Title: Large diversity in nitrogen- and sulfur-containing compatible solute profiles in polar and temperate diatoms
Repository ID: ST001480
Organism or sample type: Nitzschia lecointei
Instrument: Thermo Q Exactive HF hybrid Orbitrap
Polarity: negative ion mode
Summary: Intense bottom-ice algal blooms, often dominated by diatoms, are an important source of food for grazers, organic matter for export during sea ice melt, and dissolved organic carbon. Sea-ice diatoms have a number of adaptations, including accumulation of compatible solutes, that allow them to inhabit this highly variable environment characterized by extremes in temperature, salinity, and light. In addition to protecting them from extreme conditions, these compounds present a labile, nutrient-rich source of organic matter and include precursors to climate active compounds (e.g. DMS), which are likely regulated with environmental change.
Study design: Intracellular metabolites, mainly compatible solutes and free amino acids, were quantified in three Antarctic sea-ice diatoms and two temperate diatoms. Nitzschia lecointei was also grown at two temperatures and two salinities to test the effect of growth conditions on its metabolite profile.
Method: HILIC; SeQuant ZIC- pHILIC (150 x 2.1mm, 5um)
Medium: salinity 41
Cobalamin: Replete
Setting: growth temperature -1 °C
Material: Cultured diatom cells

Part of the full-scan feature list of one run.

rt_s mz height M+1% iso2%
315 124.051 2.0e5 - -
315 95.024 2.0e5 - -
315 108.056 1.6e5 - -
315 114.019 1.5e5 - -
315 206.163 1.4e5 - -
315 277.145 9.4e4 - -
316 61.011 2.2e5 - -
316 60.974 1.6e5 - -
316 215.092 1.2e5 - -
317 61.115 6.4e5 - -
317 64.000 1.4e5 - -
317 323.151 9.7e4 - -
318 95.979 3.4e5 - -
318 61.005 2.6e5 - -
318 114.055 6.9e4 - -
319 61.009 1.7e5 - -
319 109.941 1.2e5 - -
320 165.019 1.8e5 - -
320 429.108 9.8e4 - -
322 325.185 1.7e5 - -
324 60.869 6.7e5 - -
324 61.115 6.6e5 - -
324 95.024 1.1e5 - -
324 146.024 9.8e4 - -
325 73.028 1.3e5 - -
328 91.029 4.8e5 - -
328 86.024 3.4e5 - -
328 82.029 3.3e5 - -
328 145.051 2.9e5 - -
328 65.997 2.3e5 - -
328 163.062 1.8e5 - -
328 114.019 1.7e5 - -
328 186.078 1.2e5 - -
328 96.008 1.1e5 - -
329 60.947 2.3e5 - -
329 61.005 2.2e5 - -
329 117.928 1.7e5 - -
330 61.036 2.6e5 - -
330 107.024 1.3e5 - -
331 60.967 6.3e5 - -
331 146.024 1.1e5 - -
332 139.032 2.4e5 - -
332 125.023 8.7e4 - -
333 114.935 5.1e5 - -
333 172.957 2.0e5 - -
335 283.637 8.9e4 - -
336 277.145 1.0e5 - -
338 60.869 6.8e5 - -
339 114.935 4.9e5 - -
340 91.039 2.0e5 - -
340 206.163 1.2e5 - -
341 213.074 2.1e5 - -
341 91.021 1.8e5 - -
341 154.947 1.2e5 - -
341 123.901 8.6e4 - -
342 173.082 9.0e4 - -
343 91.029 6.5e5 - -
343 121.051 4.2e5 - -
343 105.045 4.0e5 - -
343 133.051 2.1e5 - -
343 101.060 1.4e5 - -
343 293.177 1.2e5 - -
343 74.993 1.2e5 - -
344 96.976 2.7e5 - -
345 99.019 1.8e5 - -
346 84.008 1.9e5 - -
346 311.169 1.8e5 - -
348 61.115 6.0e5 - -
350 61.017 6.6e5 - -
350 145.051 3.7e5 - -
350 111.055 2.3e5 - -
350 163.062 1.8e5 - -
350 65.997 1.5e5 - -
350 129.055 1.2e5 - -
351 91.029 6.7e5 - -
351 132.056 6.3e5 - -
351 171.067 2.7e5 - -
351 147.067 2.5e5 - -
351 157.051 1.4e5 - -
351 88.003 1.1e5 - -
351 215.092 9.3e4 - -
353 154.947 1.0e5 - -
355 227.202 1.4e5 - -
355 72.992 1.2e5 - -
355 165.074 1.1e5 - -
355 301.806 9.7e4 - -
356 283.638 1.2e5 - -
358 213.074 2.1e5 - -
358 61.004 2.1e5 - -
358 165.019 1.4e5 - -
359 60.869 6.3e5 - -
359 60.957 2.9e5 - -
359 227.465 1.8e5 - -
359 112.998 1.6e5 - -
360 61.027 3.3e5 - -
360 61.005 1.8e5 - -
360 100.985 1.7e5 - -
360 117.018 9.7e4 - -
361 61.017 5.3e5 - -
362 111.019 2.0e5 - -
